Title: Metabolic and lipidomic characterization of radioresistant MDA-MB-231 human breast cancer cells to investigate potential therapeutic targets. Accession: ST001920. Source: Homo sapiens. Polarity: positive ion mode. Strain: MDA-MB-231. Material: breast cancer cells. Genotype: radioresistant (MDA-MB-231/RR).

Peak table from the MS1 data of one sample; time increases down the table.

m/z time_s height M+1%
896.5 62 2.7e4 40
596.1 62 2.4e4 -
625.1 62 2.3e4 -
703.5 62 2.9e4 -
782.6 63 2.3e4 -
1010.0 63 3.9e4 -
624.8 63 2.8e4 -
579.4 63 2.8e4 54
783.2 63 2.5e4 -
719.9 63 2.2e4 -
841.0 63 2.0e4 -
579.0 63 3.2e4 -
628.2 63 1.9e4 -
794.7 63 1.9e4 -
816.7 63 3.7e4 -
832.8 63 3.1e4 -
585.8 63 2.9e4 -
986.1 63 2.3e4 61
600.6 63 2.1e4 53
775.8 63 2.1e4 -
687.8 63 2.0e4 -
744.4 63 1.9e4 -
1039.3 63 2.1e4 -
598.9 63 2.0e4 -
774.0 63 2.0e4 -
576.6 63 3.2e4 -
704.7 63 2.9e4 -
777.2 63 2.2e4 -
769.4 63 2.2e4 -
791.8 63 2.1e4 -
642.3 63 2.1e4 -
622.3 63 1.9e4 -
766.3 63 1.9e4 -
643.5 63 1.9e4 -
1033.2 63 2.0e4 -
985.3 63 3.5e4 -
732.2 63 2.9e4 -
785.2 63 2.6e4 -
774.8 63 2.6e4 -
831.8 63 2.4e4 -
810.5 63 2.3e4 -
628.8 63 2.2e4 -
823.6 63 2.1e4 -
1037.4 63 2.1e4 83
782.8 63 2.1e4 -
795.3 64 2.1e4 -
707.5 64 2.0e4 -
582.7 64 1.9e4 -
577.5 64 3.1e4 -
611.7 64 3.0e4 -
746.3 64 2.6e4 -
563.5 64 2.3e4 -
613.3 64 2.2e4 -
775.7 64 2.1e4 -
772.6 64 1.9e4 -
790.0 64 2.9e4 -
615.7 64 2.3e4 -
829.3 64 1.9e4 -
720.7 64 3.3e4 -
595.6 64 3.0e4 -
985.5 64 2.9e4 -
703.7 64 2.7e4 -
1037.4 64 2.2e4 -
485.0 64 2.2e4 -
676.0 64 2.1e4 -
639.1 64 1.9e4 -
578.8 64 3.8e4 -
1015.4 64 2.1e4 -
642.7 64 2.0e4 -
1072.1 64 2.0e4 -
778.3 64 1.9e4 -
798.9 64 3.5e4 -
895.9 64 3.1e4 -
590.8 64 2.7e4 -
1008.6 64 2.2e4 -
686.0 64 2.3e4 -
774.1 64 2.1e4 -
523.1 64 2.0e4 -
1056.1 64 2.0e4 -
718.6 64 2.0e4 -
748.3 64 2.0e4 -
1040.8 64 1.9e4 -
606.5 64 1.9e4 -
784.8 64 3.7e4 -
609.5 64 3.5e4 -
578.9 64 3.4e4 -
823.0 64 3.1e4 -
594.0 64 3.1e4 -
785.4 64 2.7e4 -
832.5 64 2.6e4 -
685.1 64 2.4e4 -
822.4 64 2.2e4 -
813.6 64 2.0e4 -
821.0 65 3.2e4 65
805.4 65 2.8e4 -
1168.2 65 2.6e4 -
734.5 65 2.6e4 -
768.3 65 2.4e4 -
831.8 65 2.0e4 -
782.3 65 2.0e4 -
